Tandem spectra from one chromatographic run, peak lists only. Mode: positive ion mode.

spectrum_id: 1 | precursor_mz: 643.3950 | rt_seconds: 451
m/z (Th)	Relative intensity %
118.9974	100
121.0163	61
137.0076	78
138.0081	43
138.9848	52
153.0113	47
154.0042	43
155.0175	49
171.0196	56
218.9940	47
239.1596	57
244.9903	52
268.2035	58
283.2623	46
284.2693	43
612.9182	74
641.4767	80
641.5423	46

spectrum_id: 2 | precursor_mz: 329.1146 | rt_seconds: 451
m/z (Th)	Relative intensity %
102.9136	58
136.8974	52
142.9951	92
154.9665	52
156.8327	49
158.9760	48
162.9328	100
163.9325	53
164.9330	48
180.9476	83
181.9440	56
192.9126	54
194.9233	53
197.9317	59
202.1201	56
216.9822	60
222.9951	48
234.9859	57

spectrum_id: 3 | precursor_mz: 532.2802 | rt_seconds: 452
m/z (Th)	Relative intensity %
105.9992	17
129.9869	17
133.0292	15
142.9760	13
143.0162	100
184.8791	18
273.7894	20
319.7995	14
340.2322	17
343.2736	19
473.3440	19
497.6633	14
518.5367	17
527.9971	13
528.9030	18
529.3794	25
529.4570	12
530.3981	17

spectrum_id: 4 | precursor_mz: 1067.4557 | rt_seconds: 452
m/z (Th)	Relative intensity %
120.8915	10
158.9595	11
163.1994	11
224.9330	12
241.2817	10
265.9679	12
266.0045	13
280.8922	11
313.1820	11
352.8920	10
396.1828	11
537.4052	29
538.3938	11
543.8509	10
553.3630	100
554.3659	43
556.3696	10
740.7396	10

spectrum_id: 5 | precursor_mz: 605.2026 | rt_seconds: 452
m/z (Th)	Relative intensity %
180.9760	19
198.9886	12
201.8230	10
215.9737	10
236.9454	10
266.9889	11
283.0947	9
309.3162	9
386.9946	10
403.1417	10
473.2747	9
494.5071	9
537.3918	100
538.3990	59
539.3975	15
544.3662	13
569.3647	15
571.4233	11

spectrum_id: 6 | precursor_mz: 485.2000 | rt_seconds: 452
m/z (Th)	Relative intensity %
145.9541	92
154.9961	65
172.1125	83
188.7883	81
234.9857	88
276.8640	81
280.9489	10
291.1818	69
415.2110	75
423.7180	100
439.3621	79
442.1365	33
443.3384	65

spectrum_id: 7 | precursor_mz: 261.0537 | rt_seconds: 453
m/z (Th)	Relative intensity %
234.1141	92
247.1289	100
248.1185	100

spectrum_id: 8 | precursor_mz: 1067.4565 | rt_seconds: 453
m/z (Th)	Relative intensity %
216.9255	9
241.2231	8
243.9323	8
279.8493	8
282.9542	9
285.3093	9
311.9331	8
338.1651	8
507.8830	10
523.1290	8
537.4019	13
548.8801	7
553.2251	10
553.3679	100
554.3669	43
555.3600	22
873.5209	7
967.8491	8

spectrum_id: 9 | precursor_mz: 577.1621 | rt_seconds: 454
m/z (Th)	Relative intensity %
144.0131	48
155.0061	33
167.0690	33
184.8873	29
184.9388	41
222.9085	34
233.0799	28
240.9594	100
242.9509	81
271.2335	30
287.1714	39
329.1169	32
409.1501	37
412.1429	38
413.1577	28
462.2771	29
575.1830	26
575.3915	41

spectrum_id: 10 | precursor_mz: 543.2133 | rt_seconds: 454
m/z (Th)	Relative intensity %
123.0875	54
132.0966	49
154.9962	58
162.9360	62
188.9799	48
204.9852	49
208.9766	49
210.9723	49
219.0002	58
242.0058	54
257.9386	52
262.0463	49
299.7377	53
385.1295	63
437.1749	52
518.4011	49
540.3904	100
541.3936	85

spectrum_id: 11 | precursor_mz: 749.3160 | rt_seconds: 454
m/z (Th)	Relative intensity %
184.8867	38
219.1060	47
224.0624	35
224.9779	39
226.9495	42
268.9961	40
305.0155	39
326.3138	39
411.1818	35
431.9887	39
462.3113	38
537.3995	61
538.4132	39
588.5775	37
664.9458	37
697.3299	37
744.2170	37
747.5900	100

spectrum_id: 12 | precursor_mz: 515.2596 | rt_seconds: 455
m/z (Th)	Relative intensity %
105.0006	14
115.0203	35
133.0311	13
143.0156	100
144.0200	9
145.0105	8
161.0256	17

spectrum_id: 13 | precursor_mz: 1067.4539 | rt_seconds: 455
m/z (Th)	Relative intensity %
229.1405	11
239.1872	10
269.8683	11
294.9399	11
314.1838	12
410.9114	12
421.0675	10
537.3898	32
538.3742	18
547.6125	10
549.3557	13
553.3704	100
553.4684	13
554.3698	31
555.3710	11
578.3854	10
601.4570	15
605.1135	10

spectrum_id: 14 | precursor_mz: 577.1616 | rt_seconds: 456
m/z (Th)	Relative intensity %
115.1386	32
168.9376	39
170.9350	23
177.1146	30
185.0768	22
189.9304	26
193.0453	23
237.1569	25
240.9625	100
242.9551	46
265.0997	22
372.9474	25
411.1431	24
445.3775	25
544.3293	26
557.8368	25
575.2975	35
575.4128	44

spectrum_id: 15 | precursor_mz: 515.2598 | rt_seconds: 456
m/z (Th)	Relative intensity %
105.0004	18
111.1188	4
115.0221	24
116.0254	6
133.0325	15
143.0156	100
144.0199	10
145.0150	10
161.0245	13
382.3029	5

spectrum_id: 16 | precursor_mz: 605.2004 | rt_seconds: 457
m/z (Th)	Relative intensity %
107.9734	11
161.9433	9
179.0029	10
191.9353	10
198.9972	12
265.9397	9
310.3042	9
367.9256	10
370.2082	9
382.0773	10
537.2573	8
537.3265	10
537.3913	100
538.3972	38
539.4091	9
572.5751	10
601.5205	10
603.4088	15

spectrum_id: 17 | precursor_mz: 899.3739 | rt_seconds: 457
m/z (Th)	Relative intensity %
193.2085	4
226.9615	5
250.9544	4
252.8718	5
254.9840	5
323.6945	5
365.3608	4
374.8023	4
385.2452	6
386.2355	7
388.1977	4
430.3893	4
530.4515	5
537.3219	5
537.3925	100
538.3969	30
539.3907	16
842.5536	4

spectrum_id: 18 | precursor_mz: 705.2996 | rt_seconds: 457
m/z (Th)	Relative intensity %
140.9344	45
180.9788	35
196.9696	36
207.0305	48
218.9822	64
226.9554	57
270.8894	66
295.9389	41
329.0988	43
399.1954	44
422.4368	57
537.4008	100
538.4033	83
546.3279	36
670.3815	53
681.6624	47
703.4239	53
703.5122	50

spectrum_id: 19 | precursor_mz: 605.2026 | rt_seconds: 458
m/z (Th)	Relative intensity %
106.8987	17
165.9955	14
180.0109	14
180.9985	14
194.9888	14
217.9910	13
324.7949	16
369.2221	19
516.3641	14
537.3924	100
538.3937	54
539.3877	19
601.8577	17
602.4976	12
603.0253	13
603.3185	13
603.4032	29
603.4528	23

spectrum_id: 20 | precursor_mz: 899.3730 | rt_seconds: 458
m/z (Th)	Relative intensity %
95.0502	6
185.8874	6
203.0635	6
212.1304	8
226.9586	6
249.0664	6
252.8593	6
269.8521	6
385.2264	13
404.2258	7
416.2625	7
442.9870	6
537.3937	100
538.3938	41
539.3974	37
683.4567	6
811.5504	6
847.5471	6

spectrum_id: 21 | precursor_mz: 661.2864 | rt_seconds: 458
m/z (Th)	Relative intensity %
119.0539	83
130.0528	73
164.9842	73
179.0376	73
182.9441	63
233.0162	72
250.2173	67
280.2624	100
293.2166	68
335.1453	65
398.3770	63
466.5449	65
575.3743	72
583.6053	67
628.3981	77
647.6061	72
658.4443	72
659.5049	73

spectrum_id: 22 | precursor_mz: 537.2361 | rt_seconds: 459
m/z (Th)	Relative intensity %
119.0865	23
191.8251	27
263.9217	25
279.3003	22
310.2974	22
366.3584	24
369.2016	100
370.2106	39
437.4415	23
453.2203	23
473.2233	22
475.9071	22
482.9056	22
493.9103	24
497.2776	30
522.9109	22
523.0247	25
535.5369	23

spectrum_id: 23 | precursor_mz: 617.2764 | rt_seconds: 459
m/z (Th)	Relative intensity %
102.0875	32
133.0707	25
162.9352	67
168.9350	42
183.0491	25
209.1091	27
240.9608	100
242.9582	73
289.0735	25
329.1337	35
332.1388	32
403.1541	45
409.1463	70
490.1494	26
537.3961	31
577.3278	62
578.3381	25
579.3261	71

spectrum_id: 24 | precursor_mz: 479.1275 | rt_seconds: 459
m/z (Th)	Relative intensity %
121.1018	43
141.0006	82
168.0507	48
214.1352	53
231.1424	67
235.1385	50
256.1710	87
263.8958	63
295.1863	100
327.0118	32
396.4645	22
411.3112	42
422.1671	72
439.3084	87
462.6754	17
463.1122	58

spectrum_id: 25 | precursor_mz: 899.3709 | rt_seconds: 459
m/z (Th)	Relative intensity %
161.0228	10
218.9971	10
252.8878	10
260.1169	12
321.8604	9
325.2686	10
329.2145	9
385.1848	18
385.2405	11
386.1850	13
405.1467	11
405.1827	11
463.1721	10
498.0857	10
537.3935	100
538.3937	32
539.4044	17
897.5748	9

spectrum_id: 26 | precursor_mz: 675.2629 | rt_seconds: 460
m/z (Th)	Relative intensity %
103.9540	18
106.0874	17
135.0085	23
161.0178	23
214.1207	18
219.0089	25
226.9496	17
351.8538	16
419.3095	21
511.2798	16
535.9990	18
537.3933	100
538.3989	39
539.3971	17
589.4279	18
660.8928	15
673.4412	20
673.6581	17

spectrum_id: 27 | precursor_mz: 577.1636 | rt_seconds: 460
m/z (Th)	Relative intensity %
160.9976	38
182.1884	51
186.9499	77
188.9389	49
196.9558	43
240.9550	100
242.9529	97
364.1485	34
371.1570	32
372.1640	35
393.2177	48
409.1498	63
445.2393	31
573.4366	45
574.4270	56
574.4973	40
575.2836	32
575.4084	39

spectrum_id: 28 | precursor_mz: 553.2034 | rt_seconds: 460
m/z (Th)	Relative intensity %
113.0934	32
139.0764	30
172.9755	25
187.0697	21
298.3393	34
313.1790	20
337.9714	24
439.2459	26
473.3967	19
481.2452	17
485.1169	21
510.1825	32
550.3090	26
550.6239	100
551.3392	28
551.3729	23
551.4388	20
551.6266	21

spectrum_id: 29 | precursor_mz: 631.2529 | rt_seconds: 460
m/z (Th)	Relative intensity %
187.0724	72
219.9498	84
226.9546	77
243.9512	67
247.2449	60
250.3024	77
251.0813	72
277.1724	74
288.1336	79
451.9164	67
493.2296	82
515.7946	67
555.6062	91
628.4132	56
629.0220	77
629.3638	100
629.3954	75
629.6312	60

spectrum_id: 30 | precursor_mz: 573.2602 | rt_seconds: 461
m/z (Th)	Relative intensity %
143.0095	34
165.1581	33
168.9342	30
175.1207	39
240.9564	100
251.0870	48
259.1678	44
285.6996	31
291.8924	54
372.2294	35
387.0304	32
409.1265	39
425.2234	45
517.4186	31
536.4877	38
565.3454	31
571.4427	37
571.5331	31

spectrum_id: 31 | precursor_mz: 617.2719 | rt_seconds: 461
m/z (Th)	Relative intensity %
100.0746	20
168.9405	37
186.0856	23
203.0267	20
216.9989	27
231.0003	24
233.0193	21
239.1074	19
240.9557	100
242.9537	42
259.0204	21
329.1098	28
331.1060	33
409.1409	45
410.1447	28
411.1507	44
577.3406	45
578.3331	28

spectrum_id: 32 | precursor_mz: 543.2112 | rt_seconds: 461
m/z (Th)	Relative intensity %
130.1573	42
157.0049	43
162.9347	50
184.8833	47
192.0623	56
209.0467	46
220.9823	75
230.9973	73
232.9658	59
238.9751	50
329.1135	44
330.0963	41
403.1550	48
433.3055	46
437.1254	42
540.3959	100
541.3864	57
541.4269	43

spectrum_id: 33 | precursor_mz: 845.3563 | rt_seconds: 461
m/z (Th)	Relative intensity %
189.0917	22
207.0956	33
235.1020	25
251.0861	26
261.0905	24
279.0477	24
279.0876	27
289.1920	21
510.8435	23
537.1563	23
537.3916	100
561.3358	24
673.4431	26
673.4811	26
785.5886	26
786.5942	22
842.6575	25
843.6313	23

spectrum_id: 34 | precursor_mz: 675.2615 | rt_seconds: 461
m/z (Th)	Relative intensity %
146.9394	16
157.1321	19
158.1466	13
181.9522	14
213.1084	13
286.1607	11
293.2030	11
310.7289	11
435.2299	10
444.7944	11
504.2613	13
537.3934	100
538.3990	28
538.5872	10
539.3984	21
578.8983	13
591.3770	12
672.5029	13

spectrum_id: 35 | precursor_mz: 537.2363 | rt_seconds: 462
m/z (Th)	Relative intensity %
133.0821	41
145.0180	46
156.0834	45
208.0509	42
210.0483	46
283.2614	39
286.0561	42
340.3793	46
369.2064	91
370.2086	100
375.7354	41
379.9523	41
438.9578	48
520.7783	54
523.2247	51
529.3928	46
533.8766	46
535.3619	39

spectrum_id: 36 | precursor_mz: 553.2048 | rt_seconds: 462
m/z (Th)	Relative intensity %
115.9623	26
131.1650	26
145.9639	25
162.0675	32
167.0716	26
197.1820	30
215.0623	21
264.1512	20
296.3259	31
323.3616	21
440.3015	24
536.2291	21
550.3464	31
550.6176	100
551.3113	33
551.3535	52
551.4066	23
551.6196	53

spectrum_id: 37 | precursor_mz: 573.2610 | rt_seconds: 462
m/z (Th)	Relative intensity %
140.9155	35
192.9652	55
197.9233	94
203.8839	65
229.9879	63
240.9604	78
401.7086	69
409.1484	71
431.2610	69
456.3312	100
456.5396	55
485.3007	61
506.3412	74
522.0826	80
527.3757	78
534.6725	45
540.3295	35
570.6432	65

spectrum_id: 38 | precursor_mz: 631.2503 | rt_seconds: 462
m/z (Th)	Relative intensity %
116.1038	100
133.0867	68
156.9496	61
172.0996	68
205.0849	81
220.7796	58
244.1251	58
270.2576	74
295.0938	68
329.1185	63
329.2324	61
375.1955	61
503.1844	60
546.4489	60
575.3548	66
628.9018	94
629.3992	84
629.5109	73

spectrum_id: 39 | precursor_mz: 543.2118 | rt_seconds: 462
m/z (Th)	Relative intensity %
134.9414	44
160.9924	38
164.9279	36
185.8954	37
204.9624	41
219.0005	62
231.0096	44
242.9604	40
269.0843	52
329.1054	84
331.1007	100
377.3845	36
439.1310	36
509.1531	42
511.1447	41
518.7954	48
540.3994	81
541.3818	53

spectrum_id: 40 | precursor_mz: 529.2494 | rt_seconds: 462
m/z (Th)	Relative intensity %
115.0243	65
132.8801	30
143.0170	100
161.0253	29
163.9912	34
209.0169	32
282.3118	28
283.2611	57
284.2547	27
302.7915	33
333.2713	33
393.2096	29
402.8463	31
473.3054	31
478.0498	28
482.3763	36
493.0612	27
519.8386	29

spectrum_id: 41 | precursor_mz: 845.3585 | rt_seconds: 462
m/z (Th)	Relative intensity %
158.9660	59
189.0976	49
200.8658	53
208.1029	94
221.9673	52
235.0860	49
235.1110	66
254.9841	58
261.0807	48
279.0817	100
295.1930	48
317.1673	50
449.2095	51
471.1083	58
673.4691	61
675.4877	51
785.5675	97
787.5898	78

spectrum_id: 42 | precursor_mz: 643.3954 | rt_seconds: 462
m/z (Th)	Relative intensity %
97.9043	28
118.9931	30
121.0137	36
122.0126	31
137.0093	100
139.0200	28
140.0144	45
153.0053	61
171.0133	31
172.0134	33
407.3101	37
447.4255	32
463.4975	30
537.3906	52
640.3935	39
640.4741	35
640.9426	30
641.4543	30

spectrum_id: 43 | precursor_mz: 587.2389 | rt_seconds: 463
m/z (Th)	Relative intensity %
143.0189	61
216.0762	100
255.2288	94
260.0976	72
298.8253	65
304.9564	61
371.1632	63
426.1224	68
487.5745	57
501.1818	65
522.2679	59
533.1503	65
537.3866	65
540.4174	83
545.3468	61
569.7783	80
584.3698	85
585.4239	82

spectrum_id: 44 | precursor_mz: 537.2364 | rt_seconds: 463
m/z (Th)	Relative intensity %
133.0843	28
243.1558	25
310.1114	29
314.9351	25
338.0991	23
350.9096	26
369.2097	100
370.2085	34
377.6628	23
380.7984	27
407.1438	24
434.2003	22
434.4160	22
488.2690	23
490.7172	22
503.3985	25
518.8315	23
535.3328	25

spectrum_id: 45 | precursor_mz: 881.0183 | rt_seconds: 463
m/z (Th)	Relative intensity %
116.0521	13
128.1424	5
172.1152	37
173.1169	11
174.1149	4
286.0344	5
288.0330	4
471.1036	100
472.1050	18
473.1010	59
474.1059	13
475.0982	8

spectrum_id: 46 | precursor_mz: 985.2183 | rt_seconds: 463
m/z (Th)	Relative intensity %
116.0519	36
128.1408	12
166.8375	4
171.9977	4
172.1147	68
173.1169	5
208.0737	8
268.0230	9
286.0317	17
288.0327	8
471.1037	100
472.1032	30
473.1009	61
474.1045	9
475.0987	10
537.3888	6

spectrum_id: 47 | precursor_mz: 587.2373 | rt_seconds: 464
m/z (Th)	Relative intensity %
177.1146	58
219.0117	56
226.8745	50
233.1132	58
256.1644	67
277.0529	48
282.2765	66
326.8496	100
371.1662	59
465.3288	38
541.3801	42
542.4132	38
565.3874	59
581.6880	47
583.6001	59
584.8797	45
585.2339	70
585.5393	58

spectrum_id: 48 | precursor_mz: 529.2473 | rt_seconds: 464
m/z (Th)	Relative intensity %
115.0219	77
143.0157	98
149.0943	80
161.0303	72
172.1178	66
212.9717	54
226.9464	74
305.8781	100
306.1566	69
342.2618	54
357.1334	64
443.3218	56
474.8783	66
477.8321	70
484.3671	54
498.3030	59
508.2776	97
526.2746	72

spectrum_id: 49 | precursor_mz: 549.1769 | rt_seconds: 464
m/z (Th)	Relative intensity %
101.1125	39
133.0637	38
151.0839	46
161.0563	57
177.1570	38
184.0701	40
189.0464	45
206.1465	35
225.0730	65
235.1384	39
277.1489	37
311.1672	34
380.1966	34
431.2939	34
490.3253	39
501.3510	38
543.9672	39
547.3750	100

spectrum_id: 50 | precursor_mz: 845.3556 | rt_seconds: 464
m/z (Th)	Relative intensity %
205.0877	42
265.9656	49
270.9745	48
279.0915	100
285.2420	50
298.0963	47
395.1180	56
471.0963	46
506.2605	42
537.3909	56
561.3280	76
673.4975	46
731.5160	44
785.6672	44
787.5955	50
842.6391	50
843.1718	43
843.7065	47

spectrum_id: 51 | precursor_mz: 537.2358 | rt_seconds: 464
m/z (Th)	Relative intensity %
103.0388	58
135.0224	49
242.2381	59
272.3360	50
287.7552	52
366.8537	52
369.2029	100
370.2119	78
414.2549	59
415.1790	51
425.2560	53
428.1462	51
467.0737	50
474.2715	54
474.5229	60
498.2678	52
509.8001	59
534.8613	50

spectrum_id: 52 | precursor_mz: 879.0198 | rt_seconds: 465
m/z (Th)	Relative intensity %
116.0535	19
172.1158	43
173.1176	4
286.0356	4
471.1044	100
472.1057	27
473.1023	48
474.1051	11
475.1011	5

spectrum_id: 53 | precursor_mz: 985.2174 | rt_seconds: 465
m/z (Th)	Relative intensity %
116.0531	17
128.1426	4
172.1149	46
173.1171	11
226.9498	6
268.0260	8
286.0400	10
471.1020	100
472.1050	18
473.1029	58
474.1023	11
475.0910	5

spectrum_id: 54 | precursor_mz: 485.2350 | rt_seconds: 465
m/z (Th)	Relative intensity %
116.0524	100
140.0827	60
151.0913	56
198.1530	47
309.1100	26
334.9266	53
408.2170	29
421.1903	58
444.9915	68
468.2616	56
473.7689	8
475.3340	50
483.3254	40
483.3560	69

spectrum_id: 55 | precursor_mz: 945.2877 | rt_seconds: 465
m/z (Th)	Relative intensity %
158.9622	19
166.2084	11
184.8901	10
217.1044	10
226.9457	27
227.0769	22
252.8681	10
294.9025	12
330.1902	15
365.1137	11
387.3434	11
428.1833	10
431.1607	33
432.1705	17
434.3209	13
537.2741	13
537.3918	100
538.3958	31

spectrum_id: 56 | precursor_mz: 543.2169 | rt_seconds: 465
m/z (Th)	Relative intensity %
95.0832	62
166.9096	68
180.9387	66
202.9812	68
208.9814	65
216.9842	84
220.9711	69
273.0492	68
341.1031	66
359.1411	66
372.2676	68
403.1380	90
423.1531	66
434.6693	77
506.7803	65
524.3226	69
540.3977	100
541.3669	63

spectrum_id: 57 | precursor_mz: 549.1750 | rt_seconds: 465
m/z (Th)	Relative intensity %
95.0910	73
99.0458	58
167.0774	66
185.0782	47
193.0592	52
194.0489	52
209.0503	60
225.0755	91
226.0869	68
267.0802	73
312.1652	71
377.1998	100
434.3748	48
489.3305	52
533.2607	48
547.3287	48
547.3749	49
547.4056	49

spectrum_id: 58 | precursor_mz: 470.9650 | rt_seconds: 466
m/z (Th)	Relative intensity %
116.0528	48
117.0540	4
126.1357	5
128.1429	8
170.1002	5
172.1158	100
173.1166	12
174.1127	8
241.9842	4
284.0239	4
319.2128	4
424.2757	4

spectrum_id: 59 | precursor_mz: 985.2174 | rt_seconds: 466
m/z (Th)	Relative intensity %
116.0529	20
118.0506	5
128.1443	8
172.1145	52
173.1186	13
251.9360	6
269.0431	5
286.0362	16
288.0303	10
471.1028	100
472.1048	33
473.1025	76
474.1034	21
475.0958	9
537.3857	7
769.3465	5
898.1271	5
945.9752	5

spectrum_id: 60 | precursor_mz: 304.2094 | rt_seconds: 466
m/z (Th)	Relative intensity %
199.9726	20
212.2345	100
212.2695	23
213.2432	19
240.0808	14
275.1481	17

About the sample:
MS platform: maXis
Preparation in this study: Compounds diluted from 10 mM DMSO stock to 10 µM in methanol; Kinetex C18 column, 7 min water-acetonitrile gradient with 0.1% formic acid; maXis qTOF, positive ESI, data-dependent MS/MS.
Run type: standard
Method: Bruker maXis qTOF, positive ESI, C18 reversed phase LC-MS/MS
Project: NIH Natural Products Library
Accession: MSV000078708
